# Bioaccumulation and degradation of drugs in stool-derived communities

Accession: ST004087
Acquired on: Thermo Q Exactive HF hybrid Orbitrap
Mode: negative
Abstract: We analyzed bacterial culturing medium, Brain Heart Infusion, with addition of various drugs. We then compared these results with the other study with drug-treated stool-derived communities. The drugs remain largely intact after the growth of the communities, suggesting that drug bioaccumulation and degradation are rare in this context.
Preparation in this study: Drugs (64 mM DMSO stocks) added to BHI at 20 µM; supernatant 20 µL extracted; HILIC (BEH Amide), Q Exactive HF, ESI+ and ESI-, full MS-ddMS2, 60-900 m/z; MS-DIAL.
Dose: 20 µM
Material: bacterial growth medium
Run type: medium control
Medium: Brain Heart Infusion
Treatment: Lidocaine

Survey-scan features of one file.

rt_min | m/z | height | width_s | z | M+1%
1.24 | 356.044 | 2.0e5 | 6 | - | -
1.24 | 227.170 | 1.6e5 | 3 | - | -
1.24 | 321.071 | 1.6e5 | 8 | - | -
1.24 | 149.045 | 4.6e5 | 6 | - | -
1.24 | 195.051 | 3.2e5 | 5 | - | -
1.24 | 113.024 | 2.8e5 | 14 | - | -
1.25 | 309.046 | 2.4e5 | 6 | - | -
1.26 | 227.167 | 2.9e5 | 7 | - | -
1.26 | 131.034 | 2.5e5 | 12 | - | -
1.26 | 228.972 | 1.7e5 | 4 | - | -
1.26 | 299.115 | 1.2e6 | 9 | 1 | 17
1.26 | 257.114 | 7.0e5 | 9 | 1 | 10
1.26 | 379.041 | 5.8e5 | 7 | - | -
1.26 | 381.039 | 5.4e5 | 7 | - | -
1.26 | 275.123 | 4.9e5 | 9 | - | -
1.26 | 226.986 | 3.8e5 | 4 | - | -
1.26 | 527.227 | 2.5e5 | 8 | - | -
1.26 | 311.044 | 2.4e5 | 7 | - | -
1.26 | 335.092 | 2.2e5 | 10 | - | -
1.26 | 444.182 | 2.0e5 | 8 | - | -
1.26 | 333.083 | 1.8e5 | 8 | - | -
1.27 | 82.953 | 6.4e5 | 18 | - | -
1.27 | 177.040 | 5.4e5 | 16 | - | -
1.27 | 183.113 | 5.4e5 | 14 | - | -
1.27 | 373.173 | 3.6e5 | 3 | - | -
1.27 | 224.988 | 3.3e5 | 4 | - | -
1.27 | 338.136 | 2.1e5 | 4 | - | -
1.27 | 259.055 | 1.9e5 | 3 | - | -
1.27 | 450.189 | 1.8e5 | 6 | - | -
1.27 | 405.178 | 1.4e5 | 4 | - | -
1.28 | 113.008 | 1.8e5 | 4 | - | -
1.28 | 163.006 | 1.4e5 | 6 | - | -
1.28 | 89.043 | 1.3e5 | 7 | - | -
1.29 | 289.002 | 7.2e5 | 6 | - | -
1.29 | 287.004 | 6.8e5 | 7 | - | -
1.29 | 314.172 | 6.0e5 | 20 | 1 | 18
1.29 | 435.189 | 4.0e5 | 6 | 1 | 22
1.29 | 358.162 | 3.0e5 | 5 | - | -
1.29 | 276.120 | 2.6e5 | 4 | - | -
1.29 | 430.174 | 1.6e5 | 3 | - | -
1.29 | 182.045 | 5.9e5 | 7 | - | -
1.29 | 309.028 | 2.7e5 | 9 | - | -
1.29 | 198.038 | 1.8e5 | 6 | - | -
1.29 | 452.086 | 1.6e5 | 5 | - | -
1.29 | 215.067 | 1.5e5 | 15 | - | -
1.30 | 144.923 | 7.1e5 | 33 | - | -
1.30 | 222.765 | 1.5e5 | 11 | - | -
1.30 | 227.037 | 1.5e5 | 3 | - | -
1.30 | 275.981 | 1.4e5 | 5 | - | -
1.31 | 380.146 | 4.3e5 | 5 | 1 | 24
1.31 | 251.023 | 2.7e5 | 9 | - | -
1.31 | 307.030 | 2.6e5 | 9 | - | -
1.31 | 223.080 | 2.2e5 | 7 | - | -
1.31 | 206.789 | 2.1e5 | 11 | - | -
1.31 | 145.050 | 2.0e5 | 15 | - | -
1.31 | 261.109 | 1.8e5 | 4 | - | -
1.31 | 341.054 | 1.5e5 | 6 | - | -
1.31 | 298.684 | 1.4e5 | 7 | - | -
1.31 | 478.203 | 1.3e5 | 9 | - | -
1.31 | 394.099 | 5.1e5 | 7 | 1 | 17
1.31 | 295.030 | 2.9e5 | 6 | - | -
1.31 | 196.061 | 1.9e5 | 6 | - | -
1.31 | 257.024 | 1.4e5 | 8 | - | -
1.31 | 302.104 | 1.3e5 | 7 | - | -
1.32 | 115.920 | 1.1e6 | 7 | - | -
1.32 | 204.051 | 5.0e5 | 9 | - | -
1.32 | 331.012 | 4.1e5 | 6 | - | -
1.32 | 250.739 | 3.8e5 | 9 | - | -
1.32 | 335.110 | 1.8e5 | 6 | - | -
1.32 | 285.708 | 1.6e5 | 9 | - | -
1.33 | 296.687 | 4.8e5 | 6 | - | -
1.33 | 250.057 | 4.3e5 | 10 | - | -
1.33 | 197.093 | 3.3e5 | 13 | - | -
1.33 | 199.108 | 3.3e5 | 11 | - | -
1.33 | 297.028 | 2.7e5 | 7 | - | -
1.33 | 375.605 | 2.4e5 | 5 | - | -
1.33 | 373.607 | 2.1e5 | 3 | - | -
1.33 | 329.658 | 1.9e5 | 7 | - | -
1.33 | 182.824 | 1.8e5 | 8 | - | -
1.33 | 204.791 | 1.7e5 | 10 | - | -
1.33 | 377.603 | 1.4e5 | 6 | - | -
1.33 | 343.013 | 1.3e5 | 5 | - | -
1.33 | 248.741 | 2.2e5 | 7 | - | -
1.33 | 292.691 | 1.8e5 | 6 | - | -
1.33 | 290.136 | 1.3e5 | 4 | - | -
1.34 | 283.978 | 6.7e5 | 6 | 1 | 10
1.34 | 294.689 | 5.1e5 | 6 | - | -
1.34 | 329.014 | 4.4e5 | 7 | - | -
1.34 | 252.737 | 2.6e5 | 9 | - | -
1.34 | 289.012 | 2.1e5 | 6 | - | -
1.34 | 505.168 | 2.0e5 | 7 | - | -
1.34 | 287.994 | 1.5e5 | 13 | - | -
1.34 | 287.013 | 1.3e5 | 7 | - | -
1.35 | 253.093 | 1.5e6 | 9 | - | -
1.35 | 243.099 | 1.1e6 | 10 | - | -
1.35 | 171.041 | 7.3e5 | 4 | - | -
1.35 | 331.655 | 2.0e5 | 7 | - | -
1.36 | 241.002 | 6.9e5 | 4 | - | -
1.36 | 239.004 | 6.1e5 | 4 | - | -
1.36 | 250.092 | 3.2e5 | 10 | - | -
1.36 | 387.189 | 3.1e5 | 6 | - | -
1.36 | 305.014 | 2.9e5 | 3 | - | -
1.36 | 356.147 | 2.9e5 | 5 | - | -
1.36 | 117.074 | 2.6e5 | 6 | - | -
1.36 | 307.012 | 2.6e5 | 3 | - | -
1.36 | 227.165 | 2.4e5 | 6 | - | -
1.36 | 507.165 | 1.8e5 | 7 | - | -
1.37 | 219.077 | 6.3e5 | 9 | - | -
1.37 | 202.018 | 3.2e5 | 9 | - | -
1.37 | 421.173 | 1.7e5 | 5 | - | -
1.37 | 281.998 | 1.7e5 | 6 | - | -
1.38 | 259.102 | 3.2e5 | 10 | - | -
1.38 | 489.200 | 2.9e5 | 6 | - | -
1.38 | 511.183 | 2.6e5 | 5 | - | -
1.38 | 273.071 | 2.5e5 | 6 | - | -
1.38 | 165.066 | 2.1e5 | 6 | - | -
1.38 | 337.004 | 1.8e5 | 3 | - | -
1.38 | 339.002 | 1.3e5 | 3 | - | -
1.38 | 453.200 | 6.7e5 | 5 | 1 | 25
1.38 | 475.184 | 5.7e5 | 4 | 1 | 24
1.38 | 293.136 | 5.1e5 | 5 | - | -
1.38 | 477.199 | 4.8e5 | 9 | - | -
1.38 | 487.184 | 3.9e5 | 5 | - | -
1.38 | 385.173 | 3.6e5 | 4 | - | -
1.38 | 285.065 | 2.7e5 | 9 | - | -
1.38 | 338.109 | 2.7e5 | 7 | - | -
1.38 | 395.146 | 1.9e5 | 4 | - | -
1.38 | 254.096 | 1.6e5 | 9 | - | -
1.39 | 451.184 | 1.1e6 | 4 | 1 | 22
1.39 | 156.101 | 4.5e5 | 6 | - | -
1.39 | 181.098 | 3.2e5 | 5 | - | -
1.39 | 430.147 | 2.8e5 | 4 | - | -
1.39 | 432.163 | 2.6e5 | 7 | - | -
1.39 | 406.099 | 1.6e5 | 4 | - | -
1.39 | 466.147 | 1.4e5 | 5 | - | -
1.40 | 425.241 | 1.0e6 | 11 | 1 | 25
1.40 | 382.162 | 7.9e5 | 5 | 1 | 18
1.40 | 114.019 | 4.2e5 | 8 | - | -
1.40 | 267.109 | 3.9e5 | 10 | - | -
1.40 | 325.013 | 3.1e5 | 6 | 1 | 23
1.40 | 240.028 | 3.0e5 | 9 | - | -
1.40 | 359.147 | 2.4e5 | 6 | - | -
1.40 | 226.085 | 2.3e5 | 5 | - | -
1.40 | 293.076 | 2.0e5 | 6 | - | -
1.40 | 270.060 | 1.5e5 | 7 | - | -
1.40 | 408.096 | 1.4e5 | 6 | - | -
1.40 | 336.130 | 1.4e5 | 9 | - | -
1.40 | 99.044 | 1.3e5 | 13 | - | -
1.40 | 418.162 | 1.3e5 | 6 | - | -
1.41 | 411.225 | 6.9e5 | 8 | 1 | 25
1.41 | 406.162 | 3.0e5 | 5 | - | -
1.41 | 303.083 | 2.6e5 | 8 | - | -
1.41 | 358.199 | 2.1e5 | 6 | - | -
1.41 | 384.178 | 2.0e5 | 6 | - | -
1.41 | 96.008 | 1.9e5 | 8 | - | -
1.41 | 391.136 | 1.8e5 | 6 | - | -
1.41 | 158.070 | 1.7e5 | 7 | - | -
1.41 | 488.187 | 1.6e5 | 3 | - | -
1.41 | 101.933 | 1.5e5 | 19 | - | -
1.41 | 271.094 | 1.3e5 | 4 | - | -
1.41 | 314.115 | 1.2e6 | 6 | 1 | 26
1.41 | 133.055 | 3.6e5 | 9 | - | -
1.41 | 270.099 | 3.6e5 | 4 | - | -
1.41 | 167.001 | 3.3e5 | 8 | - | -
1.41 | 262.039 | 3.1e5 | 8 | - | -
1.41 | 316.152 | 2.9e5 | 6 | - | -
1.41 | 436.184 | 2.5e5 | 5 | - | -
1.41 | 257.078 | 2.4e5 | 7 | - | -
1.41 | 383.146 | 2.2e5 | 6 | - | -
1.41 | 361.126 | 1.9e5 | 5 | - | -
1.42 | 133.022 | 1.2e6 | 3 | 1 | 6
1.42 | 115.920 | 1.1e6 | 14 | - | -
1.42 | 100.933 | 1.0e6 | 8 | - | -
1.42 | 388.188 | 2.6e5 | 8 | - | -
1.42 | 213.088 | 2.2e5 | 9 | - | -
1.42 | 232.975 | 2.0e5 | 13 | - | -
1.42 | 248.078 | 1.6e5 | 7 | - | -
1.42 | 198.077 | 1.5e5 | 13 | - | -
1.43 | 133.045 | 5.3e5 | 7 | - | -
1.43 | 133.044 | 4.5e5 | 11 | - | -
1.43 | 225.147 | 2.5e5 | 3 | - | -
1.43 | 313.141 | 3.5e5 | 6 | - | -
1.43 | 215.973 | 3.0e5 | 12 | - | -
1.43 | 367.163 | 3.0e5 | 5 | 1 | 28
1.43 | 216.051 | 2.8e5 | 7 | - | -
1.43 | 332.021 | 2.5e5 | 8 | - | -
1.43 | 290.125 | 2.3e5 | 7 | - | -
1.43 | 182.057 | 2.1e5 | 7 | - | -
1.43 | 116.920 | 1.7e5 | 31 | - | -
1.43 | 306.120 | 1.6e5 | 15 | - | -
1.43 | 133.059 | 1.6e5 | 8 | - | -
1.43 | 293.055 | 1.3e5 | 6 | - | -
1.44 | 201.088 | 4.8e5 | 9 | - | -
1.44 | 193.036 | 1.3e5 | 6 | - | -
1.45 | 263.071 | 1.2e6 | 17 | - | -
1.45 | 158.050 | 1.6e5 | 13 | - | -
1.45 | 274.130 | 1.6e5 | 11 | - | -
1.45 | 126.066 | 1.4e5 | 7 | - | -
1.45 | 133.079 | 9.3e5 | 2 | - | -
1.45 | 133.023 | 8.8e5 | 2 | - | -
1.45 | 156.103 | 4.6e5 | 3 | - | -
1.45 | 202.072 | 2.8e5 | 9 | - | -
1.45 | 157.061 | 2.0e5 | 8 | - | -
1.45 | 246.065 | 1.9e5 | 8 | - | -
1.45 | 323.014 | 1.7e5 | 22 | - | -
1.45 | 246.098 | 1.3e5 | 11 | - | -
1.46 | 125.046 | 9.0e5 | 7 | - | -
1.46 | 410.160 | 1.6e5 | 5 | - | -
1.46 | 259.094 | 1.5e5 | 22 | - | -
1.47 | 246.088 | 5.2e5 | 7 | 1 | 17
1.47 | 222.974 | 4.4e5 | 14 | - | -
1.47 | 203.082 | 2.1e5 | 8 | - | -
1.47 | 298.105 | 1.8e5 | 5 | - | -
1.47 | 339.123 | 1.4e5 | 5 | - | -
1.47 | 133.021 | 9.7e5 | 6 | - | -
1.47 | 100.933 | 9.2e5 | 9 | - | -
1.47 | 133.077 | 6.5e5 | 3 | - | -
1.47 | 159.046 | 5.2e5 | 12 | - | -
1.47 | 248.033 | 5.0e5 | 5 | - | -
1.47 | 369.131 | 2.9e5 | 4 | - | -
1.47 | 398.194 | 2.1e5 | 7 | - | -
1.47 | 250.030 | 1.6e5 | 5 | - | -
1.47 | 153.066 | 1.4e5 | 4 | - | -
1.48 | 258.062 | 4.0e5 | 5 | - | -
1.48 | 245.045 | 2.5e5 | 6 | - | -
1.48 | 300.073 | 2.4e5 | 6 | - | -
1.49 | 182.996 | 5.7e5 | 11 | - | -
1.49 | 346.115 | 5.5e5 | 4 | 1 | 16
1.49 | 316.107 | 4.8e5 | 7 | - | -
1.49 | 152.035 | 3.0e5 | 6 | - | -
1.49 | 256.838 | 1.8e5 | 14 | - | -
1.49 | 264.074 | 1.5e5 | 13 | - | -
1.49 | 218.026 | 1.4e5 | 8 | - | -
1.50 | 454.184 | 6.8e5 | 5 | 1 | 21
1.50 | 119.034 | 5.8e5 | 2 | - | -
1.50 | 248.023 | 4.7e5 | 6 | - | -
1.50 | 326.050 | 4.2e5 | 5 | - | -
1.50 | 310.120 | 3.8e5 | 9 | - | -
1.50 | 199.061 | 2.2e5 | 14 | - | -
1.50 | 255.026 | 1.6e5 | 19 | - | -
1.50 | 186.023 | 1.4e5 | 7 | - | -
1.50 | 229.058 | 2.0e5 | 7 | - | -
1.50 | 439.184 | 1.4e5 | 5 | - | -
1.51 | 183.041 | 1.6e5 | 8 | - | -
1.52 | 176.082 | 3.3e5 | 8 | - | -
1.52 | 179.034 | 1.9e5 | 8 | - | -
1.53 | 196.072 | 5.6e5 | 7 | - | -
1.53 | 247.044 | 2.7e5 | 15 | - | -
1.53 | 235.926 | 2.4e5 | 38 | - | -
1.53 | 333.083 | 2.2e5 | 10 | - | -
1.53 | 291.200 | 2.0e5 | 10 | - | -
1.53 | 137.035 | 1.3e5 | 8 | - | -
1.53 | 214.108 | 3.0e5 | 11 | - | -
1.53 | 209.066 | 1.6e5 | 15 | - | -
1.53 | 305.216 | 1.4e5 | 7 | - | -
1.53 | 357.080 | 1.4e5 | 7 | - | -
1.53 | 296.042 | 1.3e5 | 6 | - | -
1.54 | 189.034 | 1.0e6 | 6 | - | -
1.54 | 376.181 | 3.2e5 | 8 | - | -
1.54 | 224.104 | 2.3e5 | 7 | - | -
1.54 | 430.220 | 1.7e5 | 7 | - | -
1.54 | 381.116 | 1.3e5 | 9 | - | -
1.55 | 270.066 | 4.3e5 | 7 | - | -
1.55 | 200.056 | 4.0e5 | 7 | - | -
1.55 | 232.939 | 1.6e5 | 10 | - | -
1.55 | 362.092 | 1.6e5 | 6 | - | -
1.55 | 230.050 | 1.6e5 | 6 | - | -
1.55 | 270.110 | 1.3e5 | 7 | - | -
1.55 | 424.176 | 7.9e5 | 7 | 1 | 20
1.55 | 215.104 | 7.5e5 | 8 | - | -
1.55 | 184.043 | 3.1e5 | 7 | - | -
1.55 | 500.225 | 2.3e5 | 5 | - | -
1.55 | 264.088 | 2.0e5 | 6 | - | -
1.55 | 155.046 | 1.8e5 | 8 | - | -
1.55 | 342.027 | 1.7e5 | 6 | - | -
1.56 | 277.185 | 2.4e5 | 10 | - | -
1.57 | 119.057 | 5.9e5 | 2 | - | -
1.57 | 302.092 | 4.7e5 | 4 | - | -
1.57 | 113.006 | 3.5e5 | 2 | - | -
1.57 | 470.161 | 2.9e5 | 6 | - | -
1.57 | 189.040 | 1.9e5 | 8 | - | -
1.57 | 172.061 | 1.2e6 | 7 | - | -
1.57 | 128.071 | 4.6e5 | 8 | - | -
1.57 | 321.109 | 3.3e5 | 6 | - | -
1.57 | 252.948 | 2.3e5 | 17 | - | -
1.57 | 348.076 | 1.8e5 | 4 | - | -
1.58 | 177.022 | 7.8e5 | 10 | - | -
1.58 | 191.002 | 4.1e5 | 7 | - | -
1.58 | 88.011 | 2.6e5 | 9 | - | -
1.58 | 147.026 | 2.1e5 | 5 | - | -
1.58 | 457.231 | 1.7e5 | 9 | - | -
1.58 | 460.230 | 1.6e5 | 12 | - | -
1.58 | 431.161 | 1.5e5 | 7 | - | -
1.59 | 61.987 | 8.9e5 | 8 | - | -
1.59 | 236.056 | 6.6e5 | 7 | - | -
1.59 | 414.188 | 3.5e5 | 7 | - | -
1.59 | 246.067 | 2.4e5 | 3 | - | -
1.59 | 278.099 | 1.8e5 | 10 | - | -
1.59 | 292.997 | 1.7e5 | 3 | - | -
1.59 | 73.029 | 1.7e5 | 6 | - | -
1.59 | 314.136 | 1.6e5 | 21 | - | -
1.59 | 174.023 | 1.6e5 | 8 | - | -
1.59 | 87.023 | 1.5e5 | 3 | - | -
1.59 | 68.995 | 1.2e6 | 13 | - | -
1.59 | 247.063 | 1.1e6 | 3 | 1 | 9
1.59 | 239.077 | 8.1e5 | 4 | 1 | 10
1.59 | 101.024 | 7.7e5 | 5 | - | -
1.59 | 218.960 | 6.1e5 | 5 | - | -
1.59 | 233.028 | 3.8e5 | 6 | - | -
1.59 | 389.168 | 3.6e5 | 5 | - | -
1.59 | 372.160 | 3.6e5 | 5 | - | -
1.59 | 181.017 | 3.2e5 | 7 | - | -
1.59 | 261.079 | 2.7e5 | 5 | - | -
1.59 | 446.215 | 2.7e5 | 4 | - | -
1.59 | 383.144 | 2.4e5 | 5 | - | -
1.59 | 159.007 | 2.1e5 | 22 | - | -
1.59 | 347.146 | 1.8e5 | 5 | - | -
1.59 | 163.007 | 1.5e5 | 3 | - | -
1.59 | 261.060 | 1.4e5 | 3 | - | -
1.59 | 207.008 | 1.3e5 | 8 | - | -
1.60 | 160.061 | 9.9e5 | 6 | 1 | 9
1.60 | 129.019 | 7.4e5 | 9 | - | -
1.60 | 362.149 | 5.3e5 | 5 | 1 | 21
1.60 | 440.166 | 4.2e5 | 8 | - | -
1.60 | 249.043 | 3.4e5 | 6 | - | -
1.60 | 175.061 | 3.2e5 | 5 | - | -
1.60 | 478.186 | 2.8e5 | 4 | - | -
1.60 | 305.119 | 2.8e5 | 5 | - | -
1.60 | 614.287 | 2.5e5 | 5 | - | -
1.60 | 461.087 | 2.0e5 | 4 | - | -
1.60 | 653.353 | 1.9e5 | 4 | - | -
1.60 | 410.134 | 1.5e5 | 7 | - | -
1.60 | 522.177 | 1.5e5 | 3 | - | -
1.60 | 437.124 | 1.4e5 | 4 | - | -
1.60 | 621.326 | 1.4e5 | 4 | - | -
1.60 | 337.030 | 1.3e5 | 15 | - | -
1.60 | 83.013 | 1.3e5 | 3 | - | -
1.61 | 151.006 | 1.5e6 | 7 | 1 | 6
1.61 | 277.096 | 9.4e5 | 10 | - | -
1.61 | 393.134 | 9.3e5 | 4 | 1 | 21
1.61 | 254.090 | 8.4e5 | 4 | - | -
1.61 | 241.192 | 7.0e5 | 4 | - | -
1.61 | 188.056 | 6.8e5 | 13 | - | -
1.61 | 241.131 | 4.7e5 | 5 | - | -
1.61 | 222.063 | 3.6e5 | 5 | - | -
1.61 | 170.023 | 3.2e5 | 5 | - | -
1.61 | 80.964 | 2.3e5 | 4 | - | -
1.61 | 187.022 | 2.3e5 | 5 | - | -
1.61 | 172.020 | 1.4e5 | 5 | - | -
1.62 | 469.231 | 8.1e5 | 4 | 1 | 19
1.62 | 60.280 | 6.7e5 | 6 | - | -
1.62 | 197.042 | 3.8e5 | 5 | - | -
1.62 | 198.132 | 1.8e5 | 5 | - | -
1.62 | 183.077 | 1.5e5 | 5 | - | -
1.62 | 403.172 | 1.5e5 | 9 | - | -
1.62 | 133.612 | 1.3e5 | 5 | - | -
1.62 | 285.055 | 5.5e5 | 6 | 1 | 25
1.62 | 268.105 | 4.7e5 | 5 | - | -
1.62 | 279.093 | 3.1e5 | 7 | - | -
1.62 | 139.006 | 1.6e5 | 6 | - | -
1.62 | 134.484 | 1.6e5 | 5 | - | -
1.62 | 224.005 | 1.5e5 | 6 | - | -
1.62 | 339.096 | 1.3e5 | 5 | - | -
1.63 | 325.081 | 6.6e5 | 7 | - | -
1.63 | 376.174 | 4.6e5 | 3 | - | -
1.63 | 387.050 | 3.6e5 | 5 | - | -
1.63 | 374.172 | 3.4e5 | 6 | - | -
1.63 | 327.078 | 2.4e5 | 5 | - | -
1.63 | 527.182 | 2.2e5 | 4 | - | -
1.63 | 120.811 | 1.9e5 | 3 | - | -
1.64 | 197.129 | 1.5e6 | 5 | - | -
1.64 | 60.279 | 6.8e5 | 5 | - | -
1.64 | 242.117 | 4.7e5 | 6 | - | -
1.64 | 505.229 | 3.4e5 | 5 | - | -
1.64 | 341.045 | 3.0e5 | 8 | - | -
1.64 | 309.107 | 2.9e5 | 7 | - | -
1.64 | 358.162 | 2.4e5 | 3 | - | -
1.64 | 107.035 | 2.3e5 | 5 | - | -
1.64 | 313.131 | 2.1e5 | 5 | - | -
1.64 | 616.299 | 1.9e5 | 5 | - | -
1.64 | 379.118 | 1.6e5 | 4 | - | -
1.64 | 419.150 | 1.4e5 | 5 | - | -
1.64 | 120.814 | 1.4e5 | 3 | - | -
1.64 | 180.052 | 4.9e5 | 5 | - | -
1.64 | 220.098 | 4.5e5 | 6 | - | -
1.64 | 127.000 | 3.0e5 | 10 | - | -
1.64 | 395.077 | 2.3e5 | 4 | - | -
1.64 | 779.294 | 1.9e5 | 3 | - | -
1.64 | 317.088 | 1.6e5 | 4 | - | -
1.64 | 159.046 | 1.5e5 | 4 | - | -
1.64 | 359.136 | 1.4e5 | 5 | - | -
1.64 | 450.189 | 1.3e5 | 3 | - | -
1.65 | 167.056 | 3.4e5 | 4 | - | -
1.65 | 237.007 | 2.4e5 | 5 | - | -
1.66 | 208.061 | 5.2e5 | 7 | - | -
1.66 | 140.985 | 2.1e5 | 33 | - | -
1.66 | 230.078 | 2.0e5 | 3 | - | -
1.67 | 111.019 | 1.5e6 | 1 | - | -
1.67 | 518.226 | 3.1e5 | 4 | - | -
1.67 | 404.131 | 2.7e5 | 4 | - | -
